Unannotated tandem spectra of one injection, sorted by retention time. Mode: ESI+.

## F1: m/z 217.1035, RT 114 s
90.978	12
97.993	13
98.990	6
107.000	55
107.998	12
116.005	49
117.004	12
118.001	16
124.995	11
125.013	17
137.001	95
137.996	26
140.005	6
140.073	10
146.006	100
147.005	30
158.941	9
159.012	8
176.007	28
177.006	16
178.004	13
217.103	9

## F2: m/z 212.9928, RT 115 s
90.989	6
97.996	18
99.993	6
107.001	45
116.005	32
117.006	7
125.010	11
137.000	57
146.007	100
147.001	6
176.008	28

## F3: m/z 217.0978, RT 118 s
90.986	5
97.995	42
99.992	8
101.004	10
107.000	55
108.001	19
116.004	42
117.006	17
117.998	8
125.008	5
136.999	89
137.930	5
137.996	17
138.894	5
140.009	6
140.994	12
146.006	100
147.003	34
148.001	14
159.003	9
176.008	18
217.099	11

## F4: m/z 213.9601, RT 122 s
97.994	12
107.000	33
108.992	4
116.004	33
117.007	12
125.006	20
137.000	78
137.997	12
146.007	100
147.004	17
176.006	30

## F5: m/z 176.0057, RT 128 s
97.994	22
98.993	9
101.005	4
106.999	53
108.994	6
116.005	100
117.002	9
125.006	7
137.002	33
138.001	6
146.006	50
147.004	8

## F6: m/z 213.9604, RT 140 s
97.996	19
98.995	5
106.999	40
108.997	7
116.004	41
117.002	9
117.998	6
125.008	17
137.000	91
137.088	4
137.997	13
146.008	100
147.002	31
176.007	33
177.008	8

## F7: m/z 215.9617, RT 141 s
97.995	14
107.000	16
107.996	7
116.004	37
117.001	7
125.010	5
137.000	90
137.999	15
139.078	5
146.006	100
147.003	20
148.002	7
154.988	4
176.009	34
177.003	6

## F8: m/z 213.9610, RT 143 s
97.996	17
98.994	5
99.987	5
106.997	39
107.995	15
115.985	13
116.007	63
117.002	9
125.011	7
136.872	4
137.000	85
137.997	12
138.999	5
146.007	100
147.004	20
147.994	4
155.008	5
167.099	6
176.007	32
177.002	9

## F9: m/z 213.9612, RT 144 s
97.995	9
106.999	24
116.006	46
117.007	7
136.999	62
138.000	12
146.008	100
147.003	8
155.005	5
176.005	20
176.999	7

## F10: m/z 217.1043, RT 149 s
90.984	11
97.995	25
98.989	12
99.990	15
107.000	58
107.996	21
108.996	15
110.988	8
116.006	71
117.004	17
118.003	10
125.012	12
137.000	91
137.996	23
140.008	11
146.007	100
147.003	20
158.946	7
159.009	10
176.012	27
177.005	9
178.007	12

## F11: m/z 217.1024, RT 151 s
90.987	5
97.994	30
98.991	6
99.993	5
107.001	14
107.994	11
108.998	6
110.012	7
116.004	38
116.998	6
125.010	8
136.999	65
137.999	10
140.006	14
140.999	10
146.006	100
147.006	23
147.997	12
158.949	5
159.008	5
176.009	21
177.004	10

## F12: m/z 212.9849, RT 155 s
97.998	11
106.999	47
116.007	42
125.014	11
136.913	5
137.000	61
146.006	100
147.001	6
158.173	7
176.004	32
177.010	7

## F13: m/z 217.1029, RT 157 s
97.996	11
98.994	12
99.986	9
106.999	36
107.992	11
108.997	6
110.011	6
116.004	61
117.004	12
125.008	19
137.000	65
138.000	23
138.996	13
146.007	100
147.006	18
148.006	13
148.998	8
158.948	8
159.008	8
177.007	7
177.985	8
217.101	11

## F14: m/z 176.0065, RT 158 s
90.986	7
97.995	46
98.989	7
99.984	10
101.007	9
107.000	83
107.999	9
108.990	7
116.005	85
117.006	11
118.000	4
125.009	13
137.002	86
138.000	13
138.996	6
146.006	100
147.005	22
147.999	7

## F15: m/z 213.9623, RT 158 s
97.995	17
98.991	14
106.999	28
107.995	13
108.996	7
116.005	37
117.003	8
118.947	5
125.012	8
137.000	53
137.115	5
138.000	14
146.007	100
147.004	20
176.012	41
177.007	15

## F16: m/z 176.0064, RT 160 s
97.995	38
101.002	4
106.999	69
107.995	10
116.006	100
117.005	16
118.001	5
125.008	14
137.000	60
137.997	18
146.006	94
147.007	15
148.001	6

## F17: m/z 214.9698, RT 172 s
90.984	13
97.993	20
99.987	9
106.999	43
107.997	11
108.995	6
116.007	38
117.003	7
118.000	4
125.010	18
136.075	5
137.000	46
137.060	4
137.994	16
139.002	4
146.008	100
147.003	19
176.006	35
177.010	5

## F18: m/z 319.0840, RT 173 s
116.972	5
125.060	6
147.954	5
151.026	7
162.971	100
163.979	12
164.971	10
166.984	5
167.037	5
180.985	36
181.987	7
195.030	53
196.025	10
198.992	8
219.021	8
240.988	32
242.980	5
258.987	5
273.055	8
301.070	7

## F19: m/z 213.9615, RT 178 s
90.975	5
97.995	16
107.000	56
108.993	5
116.004	92
117.004	5
125.013	15
134.980	4
136.999	97
138.000	16
141.009	5
146.006	100
147.005	19
176.007	34
177.005	11

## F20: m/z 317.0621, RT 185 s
125.050	5
150.091	5
151.035	10
162.971	66
163.979	10
167.034	10
180.982	30
181.976	11
195.026	100
196.025	10
196.086	6
204.016	5
219.027	17
225.103	9
227.065	5
240.984	34
241.991	8
242.042	10
258.027	12
273.075	33
274.079	5
301.072	9

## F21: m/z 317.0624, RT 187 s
125.059	5
151.039	19
152.008	7
162.972	47
163.015	5
163.032	11
163.978	5
167.036	5
180.983	17
195.026	100
196.031	8
198.995	4
219.024	11
230.052	4
237.033	7
240.980	24
243.063	5
258.053	9
273.078	11
274.063	7
299.038	6
301.065	8

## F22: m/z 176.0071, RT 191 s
97.994	25
98.994	16
101.004	5
107.000	96
108.994	7
116.005	100
117.001	12
118.001	7
125.010	17
137.000	63
137.997	14
138.993	6
146.007	79
147.004	11
148.008	5

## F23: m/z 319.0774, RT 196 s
125.058	4
151.038	32
152.046	4
162.973	21
167.031	9
169.049	4
180.981	18
192.060	8
195.026	100
196.031	9
219.021	18
230.051	7
240.985	16
241.992	4
258.049	6
259.044	4
273.072	5
301.066	8

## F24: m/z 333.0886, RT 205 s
151.038	11
165.085	7
179.961	7
197.972	8
209.042	100
209.108	7
210.044	11
212.997	7
218.014	7
219.028	8
230.049	9
237.034	7
241.021	10
242.050	7
256.956	7
257.033	13
257.972	10
258.050	19
272.038	7
273.074	18
301.063	11
317.048	9

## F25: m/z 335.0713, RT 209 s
146.007	6
151.038	15
164.938	8
179.961	8
181.041	11
197.973	12
209.043	100
210.050	7
219.031	13
230.054	11
242.056	7
243.022	6
243.066	7
257.027	19
257.974	12
258.052	33
259.034	9
259.059	10
273.075	31
274.073	10
275.988	7
317.064	14

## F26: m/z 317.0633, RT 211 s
125.059	5
151.037	10
162.972	7
167.034	5
180.983	6
195.028	100
196.032	8
219.026	16
230.059	6
240.982	7
258.052	11
273.073	10
301.067	5

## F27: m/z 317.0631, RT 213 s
125.058	6
151.041	13
162.972	10
180.982	6
195.026	100
196.030	12
201.055	5
219.028	18
230.058	8
240.992	8
258.051	23
273.075	24
274.074	7
285.026	5

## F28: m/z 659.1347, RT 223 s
125.058	8
151.039	4
173.019	7
177.063	4
195.027	19
276.024	4
292.106	6
338.050	6
339.018	4
341.059	100
342.060	19
343.070	5
357.025	6
359.072	7
371.043	5
371.086	4
375.024	6
393.029	5
497.084	10
497.572	5
551.019	4
551.081	4

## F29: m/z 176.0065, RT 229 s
97.995	51
98.994	9
99.987	6
106.999	82
107.999	10
108.997	18
116.005	100
117.004	21
117.998	4
125.012	29
126.005	6
137.001	70
137.999	12
146.007	100
146.999	11
148.005	4

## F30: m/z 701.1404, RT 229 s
173.013	9
209.041	33
210.053	13
293.157	12
299.060	13
309.034	15
325.064	8
337.027	23
347.049	8
355.077	100
356.081	18
357.057	26
361.039	10
368.043	10
369.055	58
370.046	13
370.075	15
371.070	86
372.048	16
517.591	14
534.604	9
589.167	8

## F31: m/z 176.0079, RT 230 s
89.979	4
97.996	35
98.996	7
99.993	8
100.991	4
101.006	6
107.000	74
107.996	8
108.991	7
116.005	100
117.001	13
125.013	24
137.001	61
137.999	9
138.994	10
146.006	63
147.005	10

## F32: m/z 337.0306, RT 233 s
101.952	9
179.963	12
197.973	7
201.049	6
202.056	12
205.109	7
209.049	8
210.026	6
210.048	6
211.049	14
215.990	6
220.134	15
230.055	20
231.060	7
242.062	10
243.061	8
258.049	87
259.055	26
273.074	100
274.075	20
275.081	12
317.065	22

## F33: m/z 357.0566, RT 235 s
173.013	9
173.056	7
177.061	9
177.088	8
189.008	7
203.068	13
204.061	5
207.096	21
255.061	5
273.066	5
274.091	7
280.934	10
283.172	7
296.064	9
311.050	10
328.155	8
355.082	42
357.058	100

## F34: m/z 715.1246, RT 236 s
209.041	6
271.070	5
299.056	8
309.035	20
310.043	6
325.073	21
337.030	31
338.040	6
339.055	7
347.037	6
347.075	5
353.045	5
365.192	8
368.058	14
369.047	42
370.063	7
371.072	100
372.071	13
385.027	5
385.080	5
508.568	6
524.073	6

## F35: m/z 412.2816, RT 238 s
202.062	7
209.044	39
210.046	9
219.032	6
230.051	7
242.061	6
255.063	7
256.068	12
258.053	51
259.046	11
272.068	15
273.073	100
274.079	22
288.075	8
297.006	7
299.044	8
299.061	8
300.056	28
317.066	46
318.068	10
332.079	19
335.091	6

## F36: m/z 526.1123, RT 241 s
151.037	13
209.046	100
210.043	21
219.030	9
288.092	9
299.051	10
311.021	12
329.028	15
331.080	8
339.016	14
347.033	15
357.029	11
360.064	16
371.043	8
373.045	10
375.012	8
375.040	12
387.040	8
391.049	15
449.066	9
467.090	11
468.108	8

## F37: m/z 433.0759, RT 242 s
151.043	23
183.057	9
209.040	23
210.048	12
237.034	8
261.039	11
299.050	8
301.061	9
314.055	9
331.091	10
337.074	9
352.066	21
352.965	8
353.066	47
354.055	18
355.080	100
356.083	23
359.066	9
365.058	8
375.046	8
389.058	10
407.051	10

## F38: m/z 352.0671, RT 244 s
209.042	7
210.046	8
244.070	14
245.075	10
256.066	15
257.047	8
258.040	14
258.081	9
271.064	11
272.063	41
273.070	100
274.066	12
275.064	7
285.042	8
287.088	13
288.093	49
289.092	16
299.047	13
300.050	81
301.060	10
332.081	50
334.080	13

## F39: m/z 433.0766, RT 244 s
151.040	16
179.031	5
209.044	44
210.044	10
339.015	5
340.024	5
341.016	5
352.066	17
353.064	11
354.067	6
355.075	100
356.079	12
357.027	8
357.081	5
358.029	8
372.046	8
374.998	5
375.032	7
389.051	7
393.055	5
399.125	6
431.323	5

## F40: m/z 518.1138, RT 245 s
151.037	20
152.047	8
209.044	100
210.046	15
272.042	9
299.051	11
333.091	10
339.017	23
340.006	13
347.015	9
352.062	58
357.029	11
361.082	12
371.044	15
375.040	35
376.027	9
389.045	29
390.058	14
393.044	11
407.069	23
408.047	15
518.119	16

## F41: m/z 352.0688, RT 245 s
209.046	21
243.069	11
244.075	19
256.070	14
257.055	12
258.049	13
271.066	13
272.065	48
273.071	90
274.054	13
274.075	29
275.946	22
284.013	12
285.034	14
287.090	21
288.092	66
289.066	18
299.051	30
300.055	100
331.074	21
332.083	74
333.085	12

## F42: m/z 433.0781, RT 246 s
151.040	11
179.036	9
209.038	68
210.047	15
339.009	11
340.019	7
352.066	31
353.069	11
354.063	8
355.075	100
356.081	19
357.008	8
357.081	9
358.022	7
361.068	8
371.048	9
373.035	7
375.024	12
375.033	12
389.045	20
393.034	13
407.016	7

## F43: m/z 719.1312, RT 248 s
273.071	6
287.095	4
288.061	4
325.068	7
331.075	5
333.062	4
347.040	5
365.048	4
368.063	19
371.071	100
372.078	17
373.078	5

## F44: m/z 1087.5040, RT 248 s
127.044	8
143.104	7
147.067	13
163.054	8
253.195	24
271.206	11
281.233	7
331.082	12
349.087	8
368.045	10
368.071	7
395.305	11
579.297	9
593.348	10
721.413	15
722.434	10
735.085	11
735.127	11
739.427	100
740.393	28
740.431	35
741.429	15

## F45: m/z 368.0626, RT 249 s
209.082	35
227.052	24
258.035	35
272.066	50
273.077	86
284.044	32
299.038	26
311.020	24
314.024	23
315.012	29
325.066	63
329.052	27
329.102	47
330.035	40
346.044	23
346.072	31
347.003	31
347.029	41
347.077	25
365.069	23
366.064	28
368.060	100

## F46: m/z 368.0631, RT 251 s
140.030	30
250.966	22
258.043	50
272.076	44
273.067	85
274.076	37
287.078	23
292.121	30
294.041	67
299.048	27
311.011	33
321.048	22
325.064	100
326.075	22
329.036	29
332.011	34
332.049	37
346.060	24
348.033	25
352.050	22
353.078	23
365.045	38

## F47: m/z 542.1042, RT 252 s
151.039	5
272.061	6
273.073	49
287.092	10
299.052	10
301.049	6
311.022	29
312.021	8
317.062	7
329.032	26
330.037	12
331.061	9
346.066	6
347.041	23
348.039	5
355.074	6
365.051	9
368.062	100
369.058	14
405.032	6
465.056	6
483.067	9

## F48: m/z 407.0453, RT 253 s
230.057	5
243.057	6
258.050	16
272.055	6
273.076	41
274.079	11
287.074	6
287.096	7
295.993	7
299.051	8
311.020	12
313.999	7
329.030	14
330.043	5
332.018	5
346.062	18
347.044	19
355.059	6
365.055	7
368.062	100
369.061	14
370.066	6

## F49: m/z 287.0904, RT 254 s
197.059	5
198.078	5
201.053	10
202.052	13
207.102	5
215.067	12
229.037	24
243.059	14
244.067	9
256.069	8
257.047	48
258.041	13
269.042	5
271.033	5
271.068	5
272.069	85
273.046	12
273.072	8
274.022	9
274.053	12
287.087	100

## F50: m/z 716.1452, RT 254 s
273.072	7
287.090	8
299.051	6
325.068	5
330.050	4
331.082	11
346.068	21
355.073	7
368.064	100
369.066	11
371.073	99
372.073	11
542.108	20
542.608	12
543.112	4
615.122	4

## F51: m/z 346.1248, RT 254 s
201.052	4
227.070	4
228.040	10
229.049	9
243.064	9
244.072	9
256.069	5
257.045	27
271.059	12
272.067	75
284.031	12
287.090	65
299.054	100
331.081	35

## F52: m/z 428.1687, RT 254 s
228.040	4
243.062	7
244.065	4
255.063	6
256.070	7
257.045	9
271.057	17
272.067	83
273.070	20
274.076	5
284.033	6
287.090	58
288.091	10
299.055	94
300.057	20
301.058	4
331.080	100
332.082	22
349.091	5

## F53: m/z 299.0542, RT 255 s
147.003	4
150.032	8
172.043	4
188.051	6
200.043	16
215.055	4
216.044	5
218.967	5
219.031	4
228.036	21
243.033	17
244.058	4
245.787	6
255.064	4
256.023	5
269.040	7
271.046	9
271.068	13
284.030	28
285.029	14
299.055	100

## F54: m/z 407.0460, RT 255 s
230.059	5
258.052	9
259.052	4
271.062	5
272.068	8
273.076	25
295.994	4
299.056	6
311.021	8
314.010	6
315.020	5
329.037	11
330.013	6
330.040	4
332.014	6
333.041	7
346.065	9
347.044	12
365.053	6
368.064	100
369.063	11
370.064	5

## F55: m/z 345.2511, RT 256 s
163.024	7
174.110	6
201.043	10
209.038	11
227.043	7
228.044	9
229.045	12
231.182	8
240.021	7
240.229	8
243.069	21
244.071	9
244.198	7
255.066	13
256.076	7
257.042	24
271.055	20
272.066	73
284.034	19
287.089	63
299.053	100
331.079	32

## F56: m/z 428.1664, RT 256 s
243.064	6
244.070	5
255.065	5
256.071	7
257.039	7
271.057	16
272.067	89
273.071	22
284.029	4
287.089	48
288.094	12
299.054	100
300.057	20
331.078	76
332.080	18
349.089	5

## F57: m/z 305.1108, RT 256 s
108.018	6
108.048	5
122.033	7
122.058	5
123.037	6
136.039	8
138.058	8
140.037	5
150.054	18
151.059	21
152.065	11
153.044	5
153.064	8
154.050	7
178.052	7
227.013	6
230.051	5
234.035	6
288.081	6
290.087	10
303.133	100
305.110	55

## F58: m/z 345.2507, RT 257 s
174.115	8
195.026	8
201.052	8
209.036	8
215.073	7
223.057	7
227.068	11
228.042	17
229.049	10
240.232	7
241.141	7
243.064	11
244.075	8
257.034	31
271.058	29
272.065	84
284.028	7
287.089	76
299.054	100
331.079	33
343.073	8
345.252	21

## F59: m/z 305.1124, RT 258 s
92.083	5
95.053	5
99.976	5
108.018	4
109.058	7
122.037	7
122.061	6
124.079	7
125.062	6
136.038	7
139.056	4
150.055	21
151.061	23
152.069	8
153.026	6
153.079	4
234.043	5
264.043	4
273.053	4
303.131	100
305.109	36

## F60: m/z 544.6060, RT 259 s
258.033	9
272.064	17
273.074	48
274.078	12
287.088	11
295.992	7
299.052	13
301.049	6
311.019	22
312.016	7
315.009	6
329.030	17
330.027	8
331.070	8
332.065	6
346.047	9
347.041	30
348.043	12
365.050	17
366.043	7
368.063	100
369.062	14

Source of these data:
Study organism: Fungi
MS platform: maXis
Study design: A collection of fungal isolates from varied environments profiled by LC-MS on a maXis instrument for the GNPS platform.
Method: maXis
Data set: Fungi Collection
